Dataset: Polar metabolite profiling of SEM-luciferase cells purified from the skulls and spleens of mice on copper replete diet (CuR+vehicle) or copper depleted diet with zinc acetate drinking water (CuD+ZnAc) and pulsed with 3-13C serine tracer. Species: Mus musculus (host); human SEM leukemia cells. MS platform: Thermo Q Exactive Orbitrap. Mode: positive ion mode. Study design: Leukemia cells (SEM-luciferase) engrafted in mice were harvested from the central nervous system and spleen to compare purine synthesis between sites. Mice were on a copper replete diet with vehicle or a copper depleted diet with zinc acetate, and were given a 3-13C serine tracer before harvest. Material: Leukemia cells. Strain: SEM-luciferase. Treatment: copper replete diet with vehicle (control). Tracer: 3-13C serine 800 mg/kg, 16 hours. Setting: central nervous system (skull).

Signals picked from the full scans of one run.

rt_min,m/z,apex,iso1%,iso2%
6.79,506.224,2.1e5,-,-
6.79,218.984,1.7e5,-,-
6.79,150.127,1.7e5,-,-
6.81,184.180,7.6e5,-,-
6.81,252.102,7.1e5,-,-
6.81,687.948,3.7e5,-,-
6.81,443.279,2.8e5,-,-
6.81,365.089,2.0e5,-,-
6.81,150.026,1.9e5,-,-
6.81,203.102,1.6e5,-,-
6.81,370.312,1.6e5,-,-
6.81,142.086,1.5e5,-,-
6.81,386.143,1.5e5,-,-
6.81,382.323,1.5e5,-,-
6.82,247.160,2.2e5,-,-
6.82,200.127,1.2e5,-,-
6.84,227.209,3.2e5,-,-
6.84,207.096,2.6e5,-,-
6.84,138.091,2.4e5,-,-
6.84,344.074,2.4e5,-,-
6.84,246.175,2.1e5,-,-
6.84,512.382,2.0e5,-,-
6.84,334.027,1.8e5,-,-
6.84,245.107,1.7e5,-,-
6.84,163.132,1.7e5,-,-
6.84,118.122,1.5e5,-,-
6.84,118.090,1.5e5,-,-
6.84,159.076,1.2e5,-,-
6.84,796.509,1.1e5,-,-
6.86,291.012,1.2e6,-,-
6.86,209.001,9.4e5,-,-
6.86,222.094,9.2e5,-,-
6.86,204.085,6.9e5,-,-
6.86,538.026,5.6e5,-,-
6.86,811.105,5.6e5,-,-
6.86,162.075,4.8e5,-,-
6.86,324.994,4.3e5,-,-
6.86,85.076,4.3e5,-,-
6.86,350.105,3.9e5,-,-
6.86,98.071,3.5e5,-,-
6.86,472.211,2.9e5,-,-
6.86,229.953,2.8e5,-,-
6.86,560.009,2.5e5,-,-
6.86,224.974,2.4e5,-,-
6.86,306.984,2.3e5,-,-
6.86,340.971,2.0e5,-,-
6.86,71.939,1.8e5,-,-
6.86,168.065,1.8e5,-,-
6.86,347.081,1.8e5,-,-
6.86,126.054,1.6e5,-,-
6.86,292.997,1.6e5,-,-
6.86,289.037,1.6e5,-,-
6.86,347.001,1.5e5,-,-
6.86,686.959,1.5e5,-,-
6.86,256.221,1.5e5,-,-
6.86,71.938,1.4e5,-,-
6.86,329.952,1.4e5,-,-
6.88,300.983,1.2e6,-,-
6.88,428.359,6.6e5,-,-
6.88,213.014,6.0e5,-,-
6.88,362.952,5.9e5,-,-
6.88,515.057,5.5e5,-,-
6.88,224.110,4.2e5,-,-
6.88,164.994,3.6e5,-,-
6.88,304.990,3.4e5,-,-
6.88,155.010,2.9e5,-,-
6.88,636.969,2.2e5,-,-
6.88,438.075,2.1e5,-,-
6.88,364.120,1.9e5,-,-
6.88,428.106,1.8e5,-,-
6.88,325.021,1.4e5,-,-
6.90,211.017,2.3e5,-,-
6.90,569.029,2.0e5,-,-
6.90,368.113,1.6e5,-,-
6.90,210.110,1.1e5,-,-
6.92,140.010,9.5e5,-,-
6.92,609.974,3.7e5,-,-
6.92,256.974,2.0e5,-,-
6.92,156.101,1.7e5,-,-
6.94,285.004,1.1e6,-,-
6.94,270.035,8.8e5,-,-
6.94,249.056,7.4e5,-,-
6.94,296.994,7.0e5,-,-
6.94,565.022,6.6e5,22,-
6.94,247.063,2.6e5,-,-
6.94,234.993,2.5e5,-,-
6.94,211.945,2.4e5,-,-
6.94,273.246,2.1e5,-,-
6.94,135.101,1.5e5,-,-
6.94,473.235,1.4e5,-,-
6.94,158.117,1.2e5,-,-
6.96,272.992,2.6e5,-,-
6.96,173.200,1.8e5,-,-
6.96,380.318,1.8e5,-,-
6.96,301.986,1.6e5,-,-
6.96,306.118,1.6e5,-,-
6.96,259.085,1.6e5,-,-
6.96,230.038,1.5e5,-,-
6.96,186.148,1.4e5,-,-
6.98,180.086,2.1e5,-,-
7.00,354.067,1.0e6,-,-
7.00,382.059,7.9e5,-,-
7.00,302.232,4.4e5,-,-
7.00,359.022,3.8e5,-,-
7.00,324.002,3.7e5,-,-
7.00,326.075,3.6e5,-,-
7.00,400.067,2.7e5,-,-
7.00,144.138,1.6e5,-,-
7.00,120.044,1.1e5,-,-
7.02,406.110,1.0e6,15,-
7.02,181.008,9.0e5,-,-
7.02,253.098,8.9e5,-,-
7.02,384.130,5.8e5,-,-
7.02,271.035,3.9e5,-,-
7.02,422.083,2.5e5,-,-
7.02,366.121,2.5e5,-,-
7.02,320.996,2.4e5,-,-
7.02,231.045,2.0e5,-,-
7.02,156.080,1.7e5,-,-
7.02,442.177,1.6e5,-,-
7.02,159.148,1.6e5,-,-
7.02,164.055,1.4e5,-,-
7.02,206.101,1.3e5,-,-
7.04,431.359,4.4e5,-,-
7.04,138.054,3.7e5,-,-
7.04,116.106,2.6e5,-,-
7.04,361.192,2.4e5,-,-
7.04,247.073,2.0e5,-,-
7.04,151.096,1.6e5,-,-
7.04,387.071,1.4e5,-,-
7.04,172.096,1.4e5,-,-
7.04,461.181,1.4e5,-,-
7.04,709.482,1.2e5,-,-
7.05,140.081,2.8e5,-,-
7.05,115.086,2.4e5,-,-
7.09,309.029,2.8e5,-,-
7.09,256.221,1.5e5,-,-
7.09,190.034,1.3e5,-,-
7.11,300.990,2.1e5,-,-
7.11,123.080,1.4e5,-,-
7.11,109.101,1.2e5,-,-
7.11,118.090,1.2e5,-,-
7.13,293.004,5.9e5,-,-
7.13,297.123,2.3e5,-,-
7.13,334.027,1.8e5,-,-
7.13,289.037,1.6e5,-,-
7.13,324.276,1.4e5,-,-
7.13,347.081,1.1e5,-,-
7.13,116.037,1.0e5,-,-
7.15,298.991,3.9e5,-,-
7.15,237.191,2.3e5,-,-
7.15,386.143,1.6e5,-,-
7.15,87.091,1.4e5,-,-
7.15,129.065,1.4e5,-,-
7.17,152.047,2.4e5,-,-
7.17,277.138,2.4e5,-,-
7.19,327.973,6.5e5,-,-
7.19,291.002,5.7e5,-,-
7.19,318.975,1.7e5,-,-
7.19,160.180,1.5e5,-,-
7.19,366.281,1.3e5,-,-
7.19,96.080,1.2e5,-,-
7.21,332.061,1.1e6,-,-
7.21,332.969,6.4e5,-,-
7.21,334.965,6.1e5,-,-
7.21,336.964,3.5e5,-,-
7.21,116.106,2.2e5,-,-
7.21,142.122,1.6e5,-,-
7.23,332.025,8.1e5,-,-
7.23,334.020,2.7e5,-,-
7.23,329.969,2.0e5,-,-
7.23,388.235,1.6e5,-,-
7.23,157.133,1.3e5,-,-
7.25,666.098,4.3e5,-,-
7.25,186.196,4.0e5,-,-
7.25,205.189,3.0e5,-,-
7.25,145.169,2.9e5,-,-
7.25,168.157,2.4e5,-,-
7.25,328.971,2.3e5,-,-
7.27,305.099,5.4e5,-,-
7.27,300.065,4.3e5,-,-
7.27,262.121,4.1e5,-,-
7.27,116.066,3.9e5,-,-
7.27,429.264,2.5e5,-,-
7.27,116.143,2.2e5,-,-
7.28,171.112,9.6e5,-,-
7.28,367.075,8.0e5,-,-
7.28,649.431,7.5e5,20,-
7.28,292.106,5.1e5,-,-
7.28,117.113,5.0e5,-,-
7.28,153.090,4.5e5,-,-
7.28,75.055,3.9e5,-,-
7.28,203.137,2.9e5,-,-
7.28,177.086,2.6e5,-,-
7.28,250.045,2.5e5,-,-
7.28,117.067,2.2e5,-,-
7.28,141.065,1.6e5,-,-
7.30,200.102,1.0e6,-,-
7.30,189.086,8.2e5,-,-
7.30,259.043,5.1e5,-,-
7.30,397.052,4.1e5,-,-
7.30,227.099,3.1e5,-,-
7.30,330.115,2.6e5,-,-
7.30,236.145,2.3e5,-,-
7.30,343.279,2.1e5,-,-
7.30,303.057,1.4e5,-,-
7.32,244.185,1.2e6,-,-
7.32,73.076,9.3e5,-,-
7.32,401.192,9.0e5,23,-
7.32,217.079,7.7e5,-,-
7.32,112.086,7.0e5,-,-
7.32,229.114,6.9e5,-,-
7.32,322.093,6.8e5,-,-
7.32,308.122,6.1e5,-,-
7.32,230.023,6.0e5,-,-
7.32,236.085,6.0e5,-,-
7.32,342.989,5.0e5,-,-
7.32,237.103,4.7e5,-,-
7.32,715.992,4.6e5,-,-
7.32,194.117,4.6e5,-,-
7.32,326.975,2.9e5,-,-
7.32,190.107,2.6e5,-,-
7.32,245.107,2.5e5,-,-
7.32,257.068,2.5e5,-,-
7.32,220.078,2.4e5,-,-
7.32,168.076,2.3e5,-,-
7.32,247.123,1.7e5,-,-
7.32,115.050,1.5e5,-,-
7.34,214.030,1.2e6,-,-
7.34,381.131,8.2e5,-,-
7.34,234.072,7.5e5,-,-
7.34,250.086,6.0e5,-,-
7.34,225.068,6.0e5,-,-
7.34,192.086,5.3e5,-,-
7.34,231.093,5.2e5,-,-
7.34,301.041,4.4e5,-,-
7.34,396.373,4.2e5,-,-
7.34,346.108,3.7e5,-,-
7.34,721.983,3.5e5,-,-
7.34,344.986,3.5e5,-,-
7.34,273.050,3.5e5,-,-
7.34,89.107,2.8e5,-,-
7.34,357.065,2.7e5,-,-
7.34,713.995,2.6e5,-,-
7.34,340.992,2.4e5,-,-
7.34,383.380,2.3e5,-,-
7.34,210.195,2.3e5,-,-
7.34,256.088,2.1e5,-,-
7.34,195.060,2.0e5,-,-
7.34,298.085,1.9e5,-,-
7.34,262.084,1.8e5,-,-
7.34,733.963,1.8e5,-,-
7.34,387.070,1.7e5,-,-
7.34,373.189,1.5e5,-,-
7.36,214.089,9.7e5,-,-
7.36,174.075,7.1e5,-,-
7.36,375.179,7.0e5,-,-
7.36,717.989,5.4e5,-,-
7.36,115.038,5.2e5,-,-
7.36,293.075,5.0e5,-,-
7.36,319.050,4.4e5,-,-
7.36,276.186,4.2e5,-,-
7.36,202.034,3.8e5,-,-
7.36,128.070,3.7e5,-,-
7.36,243.043,3.2e5,-,-
7.36,180.086,2.7e5,-,-
7.36,173.055,2.3e5,-,-
7.36,365.088,1.6e5,-,-
7.38,248.107,1.1e6,-,-
7.38,291.059,9.9e5,-,-
7.38,146.044,8.2e5,-,-
7.38,168.068,8.0e5,-,-
7.38,241.125,4.6e5,-,-
7.38,175.042,3.9e5,-,-
7.38,219.094,3.2e5,-,-
7.38,227.052,2.6e5,-,-
7.40,209.075,9.1e5,-,-
7.40,307.054,7.2e5,-,-
7.40,156.028,4.8e5,-,-
7.40,239.135,4.3e5,-,-
7.40,250.982,3.9e5,-,-
7.40,208.043,3.8e5,-,-
7.40,166.070,2.6e5,-,-
7.42,345.029,8.6e5,-,-
7.42,190.034,5.2e5,-,-
7.42,413.983,3.4e5,-,-
7.42,197.044,2.3e5,-,-
7.42,215.064,2.2e5,-,-
7.42,232.077,1.8e5,-,-
7.42,233.061,1.6e5,-,-
7.44,122.096,1.0e6,-,-
7.44,314.073,9.6e5,-,-
7.44,219.131,7.2e5,-,-
7.44,234.036,2.4e5,-,-
7.44,341.028,2.1e5,-,-
7.44,128.034,2.1e5,-,-
7.44,113.023,1.9e5,-,-
7.46,210.059,1.1e6,-,-
7.46,207.074,5.1e5,-,-
7.46,192.105,4.3e5,-,-
7.46,143.033,4.2e5,-,-
7.46,347.042,4.1e5,-,-
7.46,339.031,3.7e5,-,-
7.46,81.033,2.9e5,-,-
7.46,330.044,2.8e5,-,-
7.46,216.193,2.0e5,-,-
7.46,344.092,2.0e5,-,-
7.48,181.037,8.2e5,-,-
7.48,351.142,7.0e5,-,-
7.48,177.039,6.6e5,-,-
7.48,203.054,6.3e5,-,-
7.48,310.299,3.1e5,-,-
7.48,198.148,3.1e5,-,-
7.48,256.257,2.7e5,-,-
7.48,286.103,2.2e5,-,-
7.48,247.082,2.2e5,-,-
7.50,336.312,6.3e5,-,-
7.50,505.017,5.5e5,-,-
7.50,261.053,4.5e5,-,-
7.50,111.007,4.1e5,-,-
7.50,194.065,2.1e5,-,-
7.51,147.028,4.4e5,-,-
7.51,86.096,3.7e5,-,-
7.51,375.072,3.3e5,-,-
7.51,608.024,3.1e5,-,-
7.51,112.039,3.0e5,-,-
7.51,156.149,1.9e5,-,-
7.53,132.087,1.1e6,-,-
7.53,132.059,8.3e5,-,-
7.53,178.122,6.4e5,-,-
7.53,328.100,4.9e5,-,-
7.53,875.043,3.2e5,-,-
7.53,340.332,3.0e5,-,-
7.53,129.018,2.5e5,-,-
7.53,136.021,2.5e5,-,-
7.53,194.084,2.1e5,-,-
7.55,361.070,1.0e6,-,-
7.55,258.132,7.0e5,-,-
7.55,289.031,6.9e5,-,-
7.55,609.022,6.4e5,-,-
7.55,332.081,6.2e5,-,-
7.55,452.018,3.6e5,-,-
7.55,98.096,2.6e5,-,-
7.57,553.024,8.6e5,-,-
7.57,230.042,3.1e5,-,-
7.59,605.027,9.2e5,-,-
7.59,718.025,8.1e5,-,-
7.59,344.025,7.8e5,-,-
7.59,550.028,5.9e5,-,-
7.59,158.096,4.0e5,-,-
7.61,98.983,7.5e5,-,-
7.61,258.136,6.2e5,-,-
7.61,79.451,5.5e5,-,-
7.61,115.058,3.7e5,-,-
7.61,78.784,3.2e5,-,-
7.61,154.049,3.0e5,-,-
7.63,164.084,7.3e5,-,-
7.63,158.080,6.1e5,-,-
7.63,133.062,5.5e5,-,-
7.63,212.088,4.8e5,-,-
7.63,79.449,4.4e5,-,-
7.63,874.044,3.9e5,-,-
7.63,168.157,3.2e5,-,-
7.65,395.025,1.2e6,-,-
7.65,495.033,1.1e6,-,-
7.65,607.024,9.6e5,-,-
7.65,343.148,8.5e5,-,-
7.65,84.044,6.6e5,-,-
7.65,72.055,6.4e5,-,-
7.65,79.229,5.9e5,-,-
7.65,79.007,5.1e5,-,-
7.65,516.182,5.1e5,-,-
7.65,79.005,5.0e5,-,-
7.65,606.026,4.3e5,-,-
7.65,397.022,3.2e5,-,-
7.65,79.671,3.1e5,-,-
7.67,115.050,9.7e5,-,-
7.67,389.037,8.9e5,-,-
7.67,499.186,6.5e5,-,-
7.67,87.079,6.2e5,-,-
7.67,79.227,5.9e5,-,-
7.67,385.134,5.5e5,-,-
7.67,662.026,5.3e5,-,-
7.67,87.055,5.1e5,-,-
7.67,240.095,4.7e5,-,-
7.69,157.073,1.1e6,-,-
7.69,551.027,7.6e5,-,-
7.69,660.028,7.2e5,-,-
7.69,247.967,5.3e5,-,-
7.69,170.117,3.4e5,-,-
7.70,98.984,1.1e6,-,-
7.70,359.941,6.5e5,-,-
7.70,658.032,6.2e5,-,-
7.70,236.085,6.2e5,-,-
7.70,128.070,6.0e5,-,-
7.70,687.114,5.6e5,-,-
7.70,656.034,4.7e5,-,-
7.70,91.713,4.6e5,-,-
7.70,166.062,4.2e5,-,-
7.72,111.055,1.0e6,-,-
